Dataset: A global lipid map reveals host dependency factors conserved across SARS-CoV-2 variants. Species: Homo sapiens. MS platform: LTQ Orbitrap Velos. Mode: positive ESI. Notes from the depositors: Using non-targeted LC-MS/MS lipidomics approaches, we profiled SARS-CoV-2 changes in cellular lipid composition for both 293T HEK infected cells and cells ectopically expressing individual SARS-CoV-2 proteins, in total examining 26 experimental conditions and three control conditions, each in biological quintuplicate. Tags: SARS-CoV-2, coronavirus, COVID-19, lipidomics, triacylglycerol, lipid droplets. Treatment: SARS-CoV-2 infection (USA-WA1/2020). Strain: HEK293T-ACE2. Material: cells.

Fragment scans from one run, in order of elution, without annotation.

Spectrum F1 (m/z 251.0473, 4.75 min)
ABUNDANT [>50%]:
177.0609,204.9680,233.0922
LESS ABUNDANT [15-50%]:
209.1524,215.2066
LOW ABUNDANCE [<15%]:
119.1441,123.0681,131.0895,137.1799,147.1091,149.0878,159.0958,161.1845,175.1989,191.0523,193.1929,195.1342,207.2185,219.1509,223.0858,234.0848,236.0981

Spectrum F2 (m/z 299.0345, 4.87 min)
ABUNDANT [>50%]:
100.0759
LESS ABUNDANT [15-50%]:
132.0482
LOW ABUNDANCE [<15%]:
299.0353

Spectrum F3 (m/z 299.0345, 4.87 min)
ABUNDANT [>50%]:
100.0680,132.0154
LESS ABUNDANT [15-50%]:
281.2856
LOW ABUNDANCE [<15%]:
225.9341,253.3002,280.1593,282.2766

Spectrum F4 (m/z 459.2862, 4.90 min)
ABUNDANT [>50%]:
441.2860
LESS ABUNDANT [15-50%]:
331.2243,359.1718,440.3218
LOW ABUNDANCE [<15%]:
211.0497,212.0715,213.0935,229.1003,230.1054,231.0888,313.1974,329.2494,330.2195,339.2307,340.2250,341.1558,357.1605,358.2000,423.2846,439.2784

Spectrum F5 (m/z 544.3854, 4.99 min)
ABUNDANT [>50%]:
532.9820
LESS ABUNDANT [15-50%]:
227.1469,483.6748,527.4473,535.3533
LOW ABUNDANCE [<15%]:
199.0752,207.9354,228.2662,336.3489,450.9070,457.2396,474.3696,482.5618,484.2934,485.0113,486.2355,487.1510,507.1069,509.3118,524.0162,526.4827,536.0491

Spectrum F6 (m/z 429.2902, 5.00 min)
ABUNDANT [>50%]:
117.0304
LESS ABUNDANT [15-50%]:
371.1726
LOW ABUNDANCE [<15%]:
129.0315,369.4372,393.1810,411.4005,412.2539

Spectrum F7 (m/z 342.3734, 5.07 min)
ABUNDANT [>50%]:
261.0889,324.3030,325.1390
LESS ABUNDANT [15-50%]:
133.1073,157.0373,266.1209,282.1869,300.2887,307.1010,314.2861
LOW ABUNDANCE [<15%]:
124.0252,170.1741,183.2188,188.0110,192.0874,210.1998,240.1697,242.8962,266.9732,268.0168,297.1612,309.7307

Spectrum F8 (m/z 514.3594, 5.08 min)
ABUNDANT [>50%]:
497.2412
LESS ABUNDANT [15-50%]:
201.0916,235.0514,245.1862,385.1605
LOW ABUNDANCE [<15%]:
146.9796,157.0483,191.0232,279.0728,495.6703

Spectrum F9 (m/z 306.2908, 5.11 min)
ABUNDANT [>50%]:
125.1315,207.2164,289.1671
LESS ABUNDANT [15-50%]:
151.1375,180.1334,192.1685,201.7916,208.1431,218.1461,224.1758,242.2011,246.1008,249.2188,264.2179,274.2493,277.1584,287.1719,288.1543
LOW ABUNDANCE [<15%]:
136.1405,232.2393,253.1283,261.1901

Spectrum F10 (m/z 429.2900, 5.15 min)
ABUNDANT [>50%]:
117.0317
LESS ABUNDANT [15-50%]:
371.3018
LOW ABUNDANCE [<15%]:
368.9915,369.9050,411.4882

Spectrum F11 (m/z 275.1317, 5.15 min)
ABUNDANT [>50%]:
172.9993,215.0558
LESS ABUNDANT [15-50%]:
201.0303,242.8664
LOW ABUNDANCE [<15%]:
87.0904,111.1310,137.1217,155.1556,199.1428,241.1731,247.1373,257.1789

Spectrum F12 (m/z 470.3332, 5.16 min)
ABUNDANT [>50%]:
453.2157
LESS ABUNDANT [15-50%]:
201.1145,341.1315
LOW ABUNDANCE [<15%]:
103.0143,235.1023,245.1105,279.1483,452.2398

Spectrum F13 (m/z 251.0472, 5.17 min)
ABUNDANT [>50%]:
233.1176
LESS ABUNDANT [15-50%]:
123.0644,209.1710,215.1843
LOW ABUNDANCE [<15%]:
93.0513,109.0700,117.1404,131.1730,137.0882,139.1697,149.1212,153.0373,177.1117,191.1061,192.2039,193.1259,207.1241,210.9655,219.0923,223.0654

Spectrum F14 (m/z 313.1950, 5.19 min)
ABUNDANT [>50%]:
231.0506,295.2712
LESS ABUNDANT [15-50%]:
140.0610,149.0652,204.9501,239.2431,253.2195,271.2397,281.2681,285.2213
LOW ABUNDANCE [<15%]:
143.0901,153.1288,154.0902,174.0280,187.1095,188.9838,199.0862,201.0992,230.1006,268.2334,277.3214,294.2319

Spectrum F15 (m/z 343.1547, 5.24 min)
ABUNDANT [>50%]:
163.0464,240.2351,325.2294
LESS ABUNDANT [15-50%]:
307.2124
LOW ABUNDANCE [<15%]:
113.0359,221.0634,222.0287,233.1676,243.1075,249.7241,255.2108,259.2005,261.1519,267.8454,281.1579,283.2473,285.1316,287.1523,298.2437,299.2076,302.0084,311.1866

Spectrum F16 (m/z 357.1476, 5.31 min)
ABUNDANT [>50%]:
245.3059,283.2465,339.1422
LESS ABUNDANT [15-50%]:
113.0241,137.0401,265.3237,295.0924,297.1911,301.1696,311.2677,321.3999,340.1871,341.1270
LOW ABUNDANCE [<15%]:
190.1145,231.2676,247.3103,255.2912,273.1656,287.2589,299.1694,313.2414,325.3846

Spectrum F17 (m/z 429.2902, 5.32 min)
ABUNDANT [>50%]:
117.0517
LESS ABUNDANT [15-50%]:
371.1461,411.3413,412.3899
LOW ABUNDANCE [<15%]:
247.2446,369.1606,370.2426,388.1597,393.1761

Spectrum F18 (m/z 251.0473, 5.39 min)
ABUNDANT [>50%]:
233.2421
LESS ABUNDANT [15-50%]:
181.0919,195.0195,209.1235,215.1287,223.1159
LOW ABUNDANCE [<15%]:
101.0673,117.1452,125.0848,139.0998,145.1346,149.1722,152.1538,155.0543,169.2103,175.1115,177.0843,186.9892,193.0417,205.0583,207.0929,219.1599

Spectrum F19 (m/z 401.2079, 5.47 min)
ABUNDANT [>50%]:
365.3228,383.3824
LESS ABUNDANT [15-50%]:
295.2773,341.0372
LOW ABUNDANCE [<15%]:
122.9987,161.2007,195.0121,198.1837,257.1688,259.2323,273.3225,299.2682,300.1852,301.2602,305.3777,306.8518,329.1938,343.2769,357.1157,368.1515,373.2729,382.6941

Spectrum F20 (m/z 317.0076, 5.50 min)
ABUNDANT [>50%]:
148.0252,150.0209
LESS ABUNDANT [15-50%]:
116.0530
LOW ABUNDANCE [<15%]:
118.0490,149.0285,289.2293

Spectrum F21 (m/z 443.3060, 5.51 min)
ABUNDANT [>50%]:
117.0208
LESS ABUNDANT [15-50%]:
383.3219,385.2435,401.9993,425.3224,426.3211
LOW ABUNDANCE [<15%]:
163.9818,178.2039,259.1791,287.2257,317.1559,323.2400,324.2380,363.1612,386.9745,400.9742,407.2061,415.2271,434.2091

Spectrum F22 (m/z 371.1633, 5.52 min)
ABUNDANT [>50%]:
129.0407,259.1607
LESS ABUNDANT [15-50%]:
147.0473,241.1873,265.2850,311.2503,315.2048,353.4094
LOW ABUNDANCE [<15%]:
111.1456,158.9301,171.2213,240.1540,247.2910,268.3134,272.0576,282.0582,283.3085,285.3515,313.2634,325.1852,354.2722,371.1630

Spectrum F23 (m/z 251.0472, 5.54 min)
ABUNDANT [>50%]:
181.1780,233.1288
LESS ABUNDANT [15-50%]:
113.0217,117.1387,123.1010,133.1117,193.1180,195.2327,209.1028,215.1161
LOW ABUNDANCE [<15%]:
95.0847,105.1088,137.0142,149.0892,151.0805,153.1230,159.1190,175.1360,180.2201,205.1092,210.0706,234.0088

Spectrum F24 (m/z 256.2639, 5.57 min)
ABUNDANT [>50%]:
162.1207,194.0385,239.2170
LESS ABUNDANT [15-50%]:
102.0632,141.0836,195.9648,220.2603,228.2487,238.2295
LOW ABUNDANCE [<15%]:
80.0761,143.0407,144.0937,172.0828,183.0152,197.2015,198.2387,212.1700,214.0742,214.8548,224.1674,236.1938,241.1830

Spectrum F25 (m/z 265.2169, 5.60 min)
ABUNDANT [>50%]:
229.1654,247.1475
LESS ABUNDANT [15-50%]:
206.0979
LOW ABUNDANCE [<15%]:
151.1507,159.0900,173.0738,191.1276

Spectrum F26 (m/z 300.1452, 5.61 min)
ABUNDANT [>50%]:
282.3202,283.2112
LESS ABUNDANT [15-50%]:
238.1880,239.2268,240.1872,241.0092,254.1662,272.2993
LOW ABUNDANCE [<15%]:
100.1181,159.0074,168.0379,170.0715,183.1637,184.0868,200.0346,212.1356,215.2563,227.1040,258.1911,262.1842,264.2265,265.0738

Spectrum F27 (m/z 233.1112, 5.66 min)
ABUNDANT [>50%]:
173.0531,215.2093
LESS ABUNDANT [15-50%]:
107.0996,108.1022,216.0531
LOW ABUNDANCE [<15%]:
89.1256,111.0748,121.1044,149.1400,150.0362,151.1784,161.0126,163.1106,171.2238,173.9564,174.9364,177.2047,189.1290,214.2267

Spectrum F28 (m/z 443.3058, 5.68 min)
ABUNDANT [>50%]:
117.0904
LESS ABUNDANT [15-50%]:
385.2708,425.4730
LOW ABUNDANCE [<15%]:
383.1212,402.1504,407.2742,424.2908,426.3197,434.8810

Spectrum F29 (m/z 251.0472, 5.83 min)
ABUNDANT [>50%]:
233.1210
LESS ABUNDANT [15-50%]:
137.1029,151.1096,215.2207
LOW ABUNDANCE [<15%]:
81.0916,117.0801,145.0713,149.1080,153.1767,169.1846,175.1020,181.1058,189.1747,191.1648,193.1185,195.1884,197.0565,205.0901,209.1707,223.2107,234.0902

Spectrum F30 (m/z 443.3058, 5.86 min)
ABUNDANT [>50%]:
116.9978
LESS ABUNDANT [15-50%]:
385.1098
LOW ABUNDANCE [<15%]:
145.1125,383.0032,384.2374,407.1819,425.2878

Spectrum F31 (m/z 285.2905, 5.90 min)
ABUNDANT [>50%]:
240.2327,285.2907

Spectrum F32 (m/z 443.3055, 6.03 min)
ABUNDANT [>50%]:
117.0719
LESS ABUNDANT [15-50%]:
385.1773
LOW ABUNDANCE [<15%]:
337.0757,355.2964,379.2029,382.9573,384.1741,387.1191,402.1373,407.2659,411.3083,424.3791,425.3353,426.3562

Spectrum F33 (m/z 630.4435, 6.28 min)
ABUNDANT [>50%]:
473.2111,613.3557
LESS ABUNDANT [15-50%]:
229.0963,235.0147,273.1955,611.9508,612.7188
LOW ABUNDANCE [<15%]:
147.0330,177.0955,190.9974,221.0934,265.1274,279.0477,309.1191,317.1950,323.1673,367.1738,385.2318,429.2062,570.1124,572.2049,614.2305

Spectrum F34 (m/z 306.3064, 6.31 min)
ABUNDANT [>50%]:
213.1986
LESS ABUNDANT [15-50%]:
91.0746,212.2192
LOW ABUNDANCE [<15%]:
92.0356

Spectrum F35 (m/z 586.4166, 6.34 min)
ABUNDANT [>50%]:
569.3716
LESS ABUNDANT [15-50%]:
229.1902,235.0608,273.1432,429.2415
LOW ABUNDANCE [<15%]:
133.0210,147.0549,177.1078,185.1279,191.0708,221.1196,265.2190,279.0877,323.0519,341.1585,385.2013,567.9899

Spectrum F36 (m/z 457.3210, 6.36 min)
ABUNDANT [>50%]:
117.0035
LESS ABUNDANT [15-50%]:
399.2448,439.2406
LOW ABUNDANCE [<15%]:
229.1185,329.1883,357.3031,395.2161,397.3545,416.0564,421.2700,440.2631

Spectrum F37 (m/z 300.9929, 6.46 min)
ABUNDANT [>50%]:
300.9927
LOW ABUNDANCE [<15%]:
145.0651,165.9783,223.1122

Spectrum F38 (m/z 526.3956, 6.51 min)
ABUNDANT [>50%]:
509.2717,509.8913
LESS ABUNDANT [15-50%]:
227.1698

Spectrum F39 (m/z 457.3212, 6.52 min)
ABUNDANT [>50%]:
117.0632
LESS ABUNDANT [15-50%]:
398.3802,399.2426,439.3458
LOW ABUNDANCE [<15%]:
229.2241,329.2970,397.0692,416.1380,421.4966,440.2806

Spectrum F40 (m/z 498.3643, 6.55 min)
ABUNDANT [>50%]:
481.3120
LESS ABUNDANT [15-50%]:
229.1432,341.1263
LOW ABUNDANCE [<15%]:
102.9869,235.0583,273.1632,279.1536,480.3292

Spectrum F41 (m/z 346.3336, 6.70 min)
ABUNDANT [>50%]:
254.2295,272.2169
LESS ABUNDANT [15-50%]:
121.0518,135.0259,328.2487
LOW ABUNDANCE [<15%]:
80.9811,83.0777,84.1122,95.1307,98.1213,99.1251,109.0631,111.1468,112.1168,114.1046,123.0962,125.0900,149.1665,158.1961,163.0902,172.1868,271.2648

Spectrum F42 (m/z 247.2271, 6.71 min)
ABUNDANT [>50%]:
107.0448
LESS ABUNDANT [15-50%]:
89.0581,124.0468
LOW ABUNDANCE [<15%]:
185.1513

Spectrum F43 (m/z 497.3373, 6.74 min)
ABUNDANT [>50%]:
426.2285,480.3957
LESS ABUNDANT [15-50%]:
437.2926,479.3209
LOW ABUNDANCE [<15%]:
256.2137,300.2610,359.9689,402.8243,426.9215,436.5338,439.2914,441.2209,453.4412,462.2180,478.4462

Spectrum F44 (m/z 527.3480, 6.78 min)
ABUNDANT [>50%]:
386.2776,509.3159,510.4260
LESS ABUNDANT [15-50%]:
327.2567,328.1551,339.1606,385.4500,413.0452,469.2618
LOW ABUNDANCE [<15%]:
228.2406,289.1980,377.7985,414.4057,421.2541,433.0912,466.3956,484.2209,485.0482,491.9627,495.3860,508.4504,518.7923

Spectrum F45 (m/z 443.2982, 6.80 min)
ABUNDANT [>50%]:
425.2174,426.2545
LESS ABUNDANT [15-50%]:
205.1531,228.1629,314.3734,338.3572,349.7544,355.0774,383.0866,383.9066,385.1999,408.3112
LOW ABUNDANCE [<15%]:
173.1892,281.2784,285.2689,300.2701,307.1083,340.3640,379.3459,386.0771,411.3226,415.1024

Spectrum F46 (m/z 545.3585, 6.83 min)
ABUNDANT [>50%]:
167.9801,184.0738,485.2057
LESS ABUNDANT [15-50%]:
104.1069,185.0763,185.9912,290.1963,503.2145
LOW ABUNDANCE [<15%]:
149.1102,178.8250,179.1150,224.2299,260.0060,289.1951,341.6562,343.6567,353.3365,362.8481,410.0914,478.5455,489.3283,527.3317

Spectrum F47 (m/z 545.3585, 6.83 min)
ABUNDANT [>50%]:
485.2176
LESS ABUNDANT [15-50%]:
527.3217,528.3335
LOW ABUNDANCE [<15%]:
167.9787,184.1003,185.0779,289.2532,346.3221,395.3246,472.2108,486.5118,487.4146,503.3201,529.3654

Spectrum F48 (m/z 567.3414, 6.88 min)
ABUNDANT [>50%]:
466.3601
LESS ABUNDANT [15-50%]:
535.2302,549.2351
LOW ABUNDANCE [<15%]:
221.9417,448.2122

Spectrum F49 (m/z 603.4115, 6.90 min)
ABUNDANT [>50%]:
571.2967,585.3963
LESS ABUNDANT [15-50%]:
484.1557,527.3436,594.2458
LOW ABUNDANCE [<15%]:
221.1834,258.0820,320.9988,350.9041,408.4478,464.3643,466.9589,477.3215,485.2095,486.4823,494.2266,502.4158,512.2563,545.3203,554.2716,584.2379,586.4210

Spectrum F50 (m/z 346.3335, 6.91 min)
ABUNDANT [>50%]:
219.1248,254.1960
LESS ABUNDANT [15-50%]:
216.9476,272.1992
LOW ABUNDANCE [<15%]:
81.0800,83.1049,109.0671,113.1314,121.0791,135.0605,149.1252,158.1881,271.3067,318.3683,328.2761,329.1648

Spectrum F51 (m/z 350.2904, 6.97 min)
ABUNDANT [>50%]:
171.1205
LOW ABUNDANCE [<15%]:
115.0939,133.1047,135.0837,143.0891,218.1577

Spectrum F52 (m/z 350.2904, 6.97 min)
ABUNDANT [>50%]:
171.0795,218.1168,333.2575
LOW ABUNDANCE [<15%]:
143.1193,144.1179,227.2459

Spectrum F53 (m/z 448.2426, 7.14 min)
ABUNDANT [>50%]:
430.4245
LESS ABUNDANT [15-50%]:
340.1690,390.1490,410.3354,431.3682,439.1215,439.9483,440.8866
LOW ABUNDANCE [<15%]:
141.1190,182.0522,290.3000,296.2414,297.2913,319.2940,351.3421,386.2905,388.8422,395.2265,402.2153,407.2885,416.4662,429.3601

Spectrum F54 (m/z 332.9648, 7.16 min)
ABUNDANT [>50%]:
166.9536
LESS ABUNDANT [15-50%]:
198.0605,257.1768,270.0990,277.2938,316.3621
LOW ABUNDANCE [<15%]:
83.0780,136.0552,144.1105,154.1289,200.0945,227.1826,237.1651,254.1112,258.3047,273.3429,314.2794,315.3227

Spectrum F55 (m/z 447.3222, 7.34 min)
ABUNDANT [>50%]:
182.0801,430.3813,431.3352,439.7369
LESS ABUNDANT [15-50%]:
428.3778,440.3810
LOW ABUNDANCE [<15%]:
136.0410,165.0773,289.3422,309.0809,349.3159,359.1114,374.1833,388.2916,395.9294,402.2945,404.3485,410.4048,412.4845,413.7146,416.1349,432.0621

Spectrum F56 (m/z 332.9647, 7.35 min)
ABUNDANT [>50%]:
255.1741,273.2491,315.2319
LESS ABUNDANT [15-50%]:
191.1914
LOW ABUNDANCE [<15%]:
109.1465,119.1129,137.1004,153.1457,205.2121,209.1031,212.2433,227.2033,240.2017,259.1677,260.9520,265.2432,271.0128,275.0091,296.2755,301.2638,302.0618,314.2353

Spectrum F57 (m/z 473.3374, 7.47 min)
ABUNDANT [>50%]:
332.3183
LOW ABUNDANCE [<15%]:
155.0111,301.3248

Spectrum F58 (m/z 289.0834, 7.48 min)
ABUNDANT [>50%]:
253.2727,271.0346
LESS ABUNDANT [15-50%]:
106.1321,191.2422,243.2915,255.1907,271.9838
LOW ABUNDANCE [<15%]:
111.1140,122.1646,128.1045,157.1789,159.0937,207.0914,215.2028,227.0571,233.1877,244.2811,261.1121,284.2389

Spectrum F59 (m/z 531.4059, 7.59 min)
ABUNDANT [>50%]:
184.0739
LESS ABUNDANT [15-50%]:
185.0775,186.0783
LOW ABUNDANCE [<15%]:
104.1072

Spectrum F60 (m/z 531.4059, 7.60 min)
ABUNDANT [>50%]:
184.0491,513.4326
LESS ABUNDANT [15-50%]:
185.0469,186.0380
LOW ABUNDANCE [<15%]:
511.4304,512.5074

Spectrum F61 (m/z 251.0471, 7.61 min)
ABUNDANT [>50%]:
233.1314
LESS ABUNDANT [15-50%]:
175.0718,177.1501,193.1823,195.2047,209.2476,209.9677
LOW ABUNDANCE [<15%]:
59.0124,105.0301,117.1589,123.1029,135.1755,141.0404,145.1133,153.0654,163.2099,165.1996,173.9441,203.0955,215.2398,232.2910

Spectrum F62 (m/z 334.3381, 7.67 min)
ABUNDANT [>50%]:
241.2603
LESS ABUNDANT [15-50%]:
240.2942
LOW ABUNDANCE [<15%]:
91.0439,92.0643,242.1835

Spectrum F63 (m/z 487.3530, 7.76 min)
ABUNDANT [>50%]:
347.0563
LESS ABUNDANT [15-50%]:
469.3450
